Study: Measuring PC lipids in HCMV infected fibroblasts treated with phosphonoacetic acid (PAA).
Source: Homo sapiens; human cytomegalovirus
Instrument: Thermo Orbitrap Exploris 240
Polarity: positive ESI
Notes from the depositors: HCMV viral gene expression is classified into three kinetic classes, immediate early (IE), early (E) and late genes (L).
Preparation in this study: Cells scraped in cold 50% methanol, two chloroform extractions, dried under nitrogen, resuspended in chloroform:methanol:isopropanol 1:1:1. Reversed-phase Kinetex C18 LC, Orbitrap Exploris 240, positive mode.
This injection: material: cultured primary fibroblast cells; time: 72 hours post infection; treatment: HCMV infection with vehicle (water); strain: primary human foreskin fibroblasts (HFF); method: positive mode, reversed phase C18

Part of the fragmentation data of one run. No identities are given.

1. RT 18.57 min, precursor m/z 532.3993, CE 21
strong (>30%): 142.123
medium (5-30%): 65.377 76.379 85.200 154.553 157.271 157.852 232.574 406.602 482.503

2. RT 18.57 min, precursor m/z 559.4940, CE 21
strong (>30%): 137.044 161.989 170.154 225.900 239.934 309.684

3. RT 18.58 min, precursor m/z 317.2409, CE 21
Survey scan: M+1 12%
strong (>30%): 102.128
medium (5-30%): 53.908 60.906 74.977 86.106 242.829

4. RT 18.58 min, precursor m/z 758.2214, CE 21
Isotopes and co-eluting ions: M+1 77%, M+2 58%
strong (>30%): 299.062 758.222
medium (5-30%): 149.045 221.085 239.094 281.052 355.070 359.029 415.036 429.089

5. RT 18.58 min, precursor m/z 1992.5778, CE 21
strong (>30%): 214.865 280.846 348.089 354.487 466.418 493.558 648.522 797.727 853.627 1658.316

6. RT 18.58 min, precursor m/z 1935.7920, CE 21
strong (>30%): 151.203 168.927 196.902 234.838 272.846 285.793 527.458 950.131 1500.631 1631.656

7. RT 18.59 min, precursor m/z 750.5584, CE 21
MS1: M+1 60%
strong (>30%): 88.112 750.558
weak (<5%): 607.391 663.453

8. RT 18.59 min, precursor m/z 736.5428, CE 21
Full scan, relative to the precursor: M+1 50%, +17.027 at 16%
strong (>30%): 736.542
medium (5-30%): 551.328 607.392 663.451
weak (<5%): 303.986 341.844 378.875 558.854 695.248

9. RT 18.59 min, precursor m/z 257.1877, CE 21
strong (>30%): 257.188
weak (<5%): 88.076 195.013 202.928

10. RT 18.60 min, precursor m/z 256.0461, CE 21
strong (>30%): 194.009 256.046
medium (5-30%): 125.107 157.079 174.106

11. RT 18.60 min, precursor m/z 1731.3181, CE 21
strong (>30%): 155.993 163.553 600.573 1118.361 1397.203

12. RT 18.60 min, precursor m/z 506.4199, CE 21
strong (>30%): 102.128 116.107 134.067 305.214 313.763 342.951 353.690

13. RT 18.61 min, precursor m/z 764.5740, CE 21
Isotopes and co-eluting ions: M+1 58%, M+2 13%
strong (>30%): 102.128 764.573

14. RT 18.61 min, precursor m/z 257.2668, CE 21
strong (>30%): 257.267
weak (<5%): 63.950 95.865 126.058 191.003 195.012 196.006 203.196

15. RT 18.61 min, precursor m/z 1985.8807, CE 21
strong (>30%): 193.364 196.776 243.089 464.941 651.439 1040.135 1169.085 1416.829 1565.804 1572.839

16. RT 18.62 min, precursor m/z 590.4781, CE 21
strong (>30%): 102.128
medium (5-30%): 79.886 95.078 283.836 287.044 287.800 446.110 498.989 520.407

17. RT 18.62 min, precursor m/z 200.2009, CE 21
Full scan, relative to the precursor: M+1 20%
strong (>30%): 140.143 200.201

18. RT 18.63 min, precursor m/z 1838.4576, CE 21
strong (>30%): 198.220 223.348 224.940 272.022 446.844 496.563 913.961 1004.596 1084.061 1176.855

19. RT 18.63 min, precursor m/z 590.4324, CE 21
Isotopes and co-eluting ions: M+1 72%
strong (>30%): 102.128
medium (5-30%): 152.993 179.922 202.089 394.003 567.629 590.431

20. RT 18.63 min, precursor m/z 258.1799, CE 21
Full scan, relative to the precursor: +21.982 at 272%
strong (>30%): 258.179
medium (5-30%): 196.005
weak (<5%): 118.030 136.155

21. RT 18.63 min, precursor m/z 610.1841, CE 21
strong (>30%): 355.070 610.182
medium (5-30%): 155.891 195.829 256.776 281.052 285.010 537.534 542.728

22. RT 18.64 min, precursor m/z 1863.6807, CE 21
strong (>30%): 319.624 323.899 416.092 551.595 640.625 806.286 1203.944 1277.023 1843.848

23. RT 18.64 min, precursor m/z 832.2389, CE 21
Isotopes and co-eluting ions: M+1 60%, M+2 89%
strong (>30%): 355.070 832.237
medium (5-30%): 170.190 221.085 239.096 270.052 281.051 299.061 354.111 415.038

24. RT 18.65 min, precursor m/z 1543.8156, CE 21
strong (>30%): 166.783 422.281 437.502 453.977 619.866 873.070 933.021

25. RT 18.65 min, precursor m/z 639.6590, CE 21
strong (>30%): 102.128 639.660
medium (5-30%): 74.966 103.131 135.973 506.148 516.105

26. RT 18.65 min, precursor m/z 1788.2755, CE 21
strong (>30%): 174.875 216.705 269.453 621.713 748.608 761.553 880.243 1202.051 1289.338 1584.550

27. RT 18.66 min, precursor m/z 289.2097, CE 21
strong (>30%): 88.112
medium (5-30%): 103.024 131.922 189.992 192.218 252.206

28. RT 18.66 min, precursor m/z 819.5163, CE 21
strong (>30%): 88.112 116.048 156.175 308.921 314.919 380.127 421.412 492.323 597.205 780.464

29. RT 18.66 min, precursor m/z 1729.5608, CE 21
strong (>30%): 230.166 249.584 404.031 417.180 545.515 1113.351 1120.113 1186.441 1453.079 1727.096

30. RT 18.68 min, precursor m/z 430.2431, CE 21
strong (>30%): 158.964 430.243
medium (5-30%): 60.081 64.977 77.023 163.918 177.783 243.868 311.294 328.765

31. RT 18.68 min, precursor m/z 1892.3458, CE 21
strong (>30%): 210.604 242.551 322.054 444.553 631.189 720.211 1052.930 1159.094 1519.204 1589.708

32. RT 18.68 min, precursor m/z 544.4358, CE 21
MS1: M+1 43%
strong (>30%): 84.928 105.042 154.159 158.964 167.995 190.032 227.083 337.275 365.067 526.132

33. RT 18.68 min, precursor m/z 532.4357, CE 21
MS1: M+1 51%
strong (>30%): 142.123
medium (5-30%): 63.912 84.945 283.821

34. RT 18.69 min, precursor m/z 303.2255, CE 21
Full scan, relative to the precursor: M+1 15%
strong (>30%): 102.128
medium (5-30%): 88.112 108.865 198.182

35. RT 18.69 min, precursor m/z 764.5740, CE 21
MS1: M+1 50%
strong (>30%): 102.128
medium (5-30%): 103.131 121.836 125.895 148.106 219.876 362.027 584.580

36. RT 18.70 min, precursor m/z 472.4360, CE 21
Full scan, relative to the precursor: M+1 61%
strong (>30%): 58.941 77.925 102.128 113.048 137.921 170.014 242.751 313.141 336.663 433.389

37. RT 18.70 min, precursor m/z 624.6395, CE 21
strong (>30%): 88.112 513.257 569.318
medium (5-30%): 433.653 566.571

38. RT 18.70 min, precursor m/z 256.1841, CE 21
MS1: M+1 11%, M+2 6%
strong (>30%): 256.184
weak (<5%): 125.107 174.106 194.009

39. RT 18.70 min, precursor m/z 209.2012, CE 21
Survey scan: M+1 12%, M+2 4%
strong (>30%): 209.201
weak (<5%): 149.023 167.034

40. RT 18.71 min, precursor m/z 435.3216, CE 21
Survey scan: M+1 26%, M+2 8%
strong (>30%): 416.920 435.326
medium (5-30%): 52.978 62.075 103.032 145.970 269.060 355.673 372.753

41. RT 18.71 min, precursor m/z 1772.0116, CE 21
strong (>30%): 176.481 214.580 221.217 332.041 339.895 624.774 963.289 1244.466 1320.850 1454.801

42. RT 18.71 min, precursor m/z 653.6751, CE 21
strong (>30%): 88.112 653.673
medium (5-30%): 123.951 263.905 457.183 609.456

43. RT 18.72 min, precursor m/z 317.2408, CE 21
strong (>30%): 102.128
medium (5-30%): 56.066 85.967 202.829

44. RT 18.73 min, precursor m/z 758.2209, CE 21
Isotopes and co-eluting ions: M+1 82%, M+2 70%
strong (>30%): 221.085 281.051 299.062 300.062 341.018 355.071 359.029 360.029 416.038 504.109

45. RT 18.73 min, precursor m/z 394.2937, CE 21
strong (>30%): 68.978 149.023 150.027 152.032 209.117 237.200
medium (5-30%): 274.201

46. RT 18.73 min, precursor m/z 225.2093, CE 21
strong (>30%): 100.112 102.128
medium (5-30%): 68.083 88.112

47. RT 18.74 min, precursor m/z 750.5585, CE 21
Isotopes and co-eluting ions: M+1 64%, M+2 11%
strong (>30%): 88.112 750.558
weak (<5%): 663.455

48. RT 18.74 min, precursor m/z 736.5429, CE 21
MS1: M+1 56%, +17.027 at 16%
strong (>30%): 736.542
medium (5-30%): 495.265 551.329 607.391 663.454
weak (<5%): 132.108 474.768 493.681 495.690 644.733

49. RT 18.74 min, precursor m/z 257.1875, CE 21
strong (>30%): 257.188
weak (<5%): 51.928 107.141 125.108 137.941 174.106 195.013 196.005 200.107

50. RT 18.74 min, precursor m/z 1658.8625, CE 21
strong (>30%): 196.931 202.090 316.958 620.467 655.488 731.433 785.603 789.507

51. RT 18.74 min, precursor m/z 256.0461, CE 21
strong (>30%): 194.009 256.046
medium (5-30%): 125.107

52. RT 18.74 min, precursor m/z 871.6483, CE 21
strong (>30%): 209.201
medium (5-30%): 147.033 161.842 294.946 333.183 341.959 627.289

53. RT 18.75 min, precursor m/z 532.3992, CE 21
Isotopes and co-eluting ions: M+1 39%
strong (>30%): 142.123 371.939
medium (5-30%): 79.988 108.946 152.158 242.974

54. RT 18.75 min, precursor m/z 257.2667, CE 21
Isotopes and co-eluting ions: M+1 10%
strong (>30%): 257.267
weak (<5%): 88.076 142.831 194.009 195.012 196.005 244.228

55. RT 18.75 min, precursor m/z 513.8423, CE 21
strong (>30%): 56.082 74.020 127.034 133.086 363.789 368.682 408.788 471.794 480.127 497.773

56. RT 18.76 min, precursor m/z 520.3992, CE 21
strong (>30%): 84.053 100.124 102.128 127.004 305.721 307.668

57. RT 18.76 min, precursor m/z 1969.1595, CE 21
strong (>30%): 202.066 215.165 246.505 541.023 567.793 1079.253 1335.265 1878.812

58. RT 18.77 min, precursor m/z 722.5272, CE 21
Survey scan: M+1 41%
strong (>30%): 663.451 722.526
medium (5-30%): 495.266 551.328 607.389
weak (<5%): 131.122 199.171 265.841 377.815

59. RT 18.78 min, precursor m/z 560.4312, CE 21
strong (>30%): 170.154 204.167 274.973 275.809 314.087 332.032 334.057 393.052 458.399 527.638

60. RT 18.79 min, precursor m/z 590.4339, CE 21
strong (>30%): 102.128
medium (5-30%): 79.080 274.700 330.845 411.695 427.344 590.436

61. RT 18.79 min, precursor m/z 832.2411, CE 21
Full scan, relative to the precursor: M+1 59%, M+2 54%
strong (>30%): 355.070 832.236
medium (5-30%): 149.045 221.084 281.051 299.061 312.360 359.030 415.036 429.089

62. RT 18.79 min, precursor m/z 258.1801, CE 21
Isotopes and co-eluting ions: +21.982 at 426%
strong (>30%): 258.179
medium (5-30%): 196.005
weak (<5%): 82.975 198.185 253.772

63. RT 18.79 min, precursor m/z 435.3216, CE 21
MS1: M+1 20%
strong (>30%): 144.088 147.178 225.043 400.114 427.522

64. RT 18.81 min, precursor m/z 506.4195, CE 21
strong (>30%): 88.112 101.074 189.974 205.032 467.927 497.738

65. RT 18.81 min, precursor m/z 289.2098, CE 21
strong (>30%): 88.112
medium (5-30%): 58.417 58.539 71.902 79.445 100.714 116.804 121.754 150.514 173.864

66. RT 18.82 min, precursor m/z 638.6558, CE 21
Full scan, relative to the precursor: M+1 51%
strong (>30%): 102.128
medium (5-30%): 98.990 103.131 137.880 168.086 512.479 538.539 628.555

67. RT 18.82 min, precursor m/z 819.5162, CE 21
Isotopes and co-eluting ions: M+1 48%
strong (>30%): 156.175 157.161 187.784 201.015 264.172 547.190 560.468 580.727 647.784 714.342

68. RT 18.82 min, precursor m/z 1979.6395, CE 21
strong (>30%): 179.831 206.840 256.618 304.371 315.709 506.137 923.558 1460.208

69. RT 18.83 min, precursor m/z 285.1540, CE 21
strong (>30%): 116.966 159.013 201.060 241.091 243.107 285.154
medium (5-30%): 67.941 73.977 153.954 236.787

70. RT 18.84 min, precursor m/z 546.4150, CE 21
strong (>30%): 67.909 156.138 157.864 302.900 350.793

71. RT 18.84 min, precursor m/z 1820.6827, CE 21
strong (>30%): 187.745 270.184 337.310 382.826 522.012 770.780 940.860 1192.028 1349.911 1597.618

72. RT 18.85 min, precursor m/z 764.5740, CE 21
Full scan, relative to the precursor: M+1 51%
strong (>30%): 102.128 764.574
weak (<5%): 607.390 663.453

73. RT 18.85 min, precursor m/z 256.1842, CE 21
strong (>30%): 256.184
weak (<5%): 125.107 194.009

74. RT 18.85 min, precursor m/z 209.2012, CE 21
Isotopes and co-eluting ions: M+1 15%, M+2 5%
strong (>30%): 209.201
weak (<5%): 149.023 167.034

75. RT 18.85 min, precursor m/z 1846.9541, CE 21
strong (>30%): 205.020 211.059 264.515 431.499 579.813 702.940

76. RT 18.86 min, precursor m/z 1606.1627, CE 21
strong (>30%): 150.488 169.906 479.040 618.896

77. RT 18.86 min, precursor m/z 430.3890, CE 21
strong (>30%): 158.964
medium (5-30%): 60.081 102.902 108.118 125.932 395.308 430.391

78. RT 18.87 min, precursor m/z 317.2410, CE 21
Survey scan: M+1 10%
strong (>30%): 102.128
medium (5-30%): 56.900 80.112 83.116 92.869 107.128 209.195 232.979 255.974

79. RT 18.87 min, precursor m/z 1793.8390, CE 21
strong (>30%): 158.408 165.243 184.238 193.764 241.758 252.163 623.773 1444.459 1598.535 1744.374

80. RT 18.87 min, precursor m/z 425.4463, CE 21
strong (>30%): 73.914 163.853 173.144 379.448 390.958

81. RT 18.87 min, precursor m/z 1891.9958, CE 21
strong (>30%): 160.909 234.637 340.648 988.422 1286.535 1382.624 1423.627 1454.568 1561.655 1800.563

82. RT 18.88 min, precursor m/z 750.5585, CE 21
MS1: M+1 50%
strong (>30%): 88.112 750.558
weak (<5%): 607.390 663.453

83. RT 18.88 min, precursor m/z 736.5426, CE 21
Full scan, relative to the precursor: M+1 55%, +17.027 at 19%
strong (>30%): 736.543
medium (5-30%): 551.328 607.389 663.453
weak (<5%): 94.057 133.975 392.928 495.266 561.254 710.734

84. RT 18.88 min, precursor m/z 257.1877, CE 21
strong (>30%): 257.188
weak (<5%): 195.013 196.006 217.782

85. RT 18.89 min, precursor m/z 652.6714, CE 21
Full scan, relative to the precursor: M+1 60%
strong (>30%): 88.112
medium (5-30%): 103.953 127.034 227.219 352.377 488.348 652.671

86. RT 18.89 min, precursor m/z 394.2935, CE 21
strong (>30%): 149.023 150.026 209.117 394.298
medium (5-30%): 59.979 104.001 177.009 196.990 217.012

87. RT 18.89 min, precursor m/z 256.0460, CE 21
strong (>30%): 194.009 256.046
medium (5-30%): 125.107

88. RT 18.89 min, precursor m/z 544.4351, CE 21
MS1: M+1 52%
strong (>30%): 203.086 227.084
medium (5-30%): 79.951 157.147 168.132 316.133 437.997

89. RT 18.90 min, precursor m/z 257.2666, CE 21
strong (>30%): 257.267
weak (<5%): 64.967 93.047 95.912 140.052 177.999 191.185 195.013 196.005 251.975

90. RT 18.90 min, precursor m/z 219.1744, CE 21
strong (>30%): 219.174
weak (<5%): 56.758 58.234 63.163 63.592 85.650 95.551 112.256 117.502 148.687

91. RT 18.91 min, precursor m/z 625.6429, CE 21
strong (>30%): 88.112 513.257 625.642
medium (5-30%): 78.030 130.128 226.924 295.103 500.584 518.542 566.572

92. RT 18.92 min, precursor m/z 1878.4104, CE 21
strong (>30%): 206.076 224.756 260.904 297.084 402.413 458.832 562.166 606.541 643.449 1478.520

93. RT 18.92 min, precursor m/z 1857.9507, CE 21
strong (>30%): 178.547 280.358 307.235 382.678 419.022 467.676 756.029 1095.797 1126.492 1182.081

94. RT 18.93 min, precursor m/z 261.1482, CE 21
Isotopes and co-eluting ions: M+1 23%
strong (>30%): 90.995

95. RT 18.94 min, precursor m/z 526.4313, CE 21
strong (>30%): 89.060 133.086 327.202 526.428
medium (5-30%): 69.997 158.021 218.999

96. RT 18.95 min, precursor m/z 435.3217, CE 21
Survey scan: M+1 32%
strong (>30%): 105.095 168.068 358.035 435.326
medium (5-30%): 71.026 121.126 262.733 392.353

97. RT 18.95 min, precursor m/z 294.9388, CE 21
strong (>30%): 158.964 221.118

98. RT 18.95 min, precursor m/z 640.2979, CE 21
strong (>30%): 102.128 103.131
medium (5-30%): 185.043 227.773 366.421 389.344 629.787 638.538

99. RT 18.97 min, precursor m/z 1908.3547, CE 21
strong (>30%): 339.291 445.989 448.015 479.674 538.637 560.202 624.775 1183.371 1850.792 1888.151

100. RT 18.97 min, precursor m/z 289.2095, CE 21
strong (>30%): 88.112
medium (5-30%): 60.970 112.906 136.980 284.097
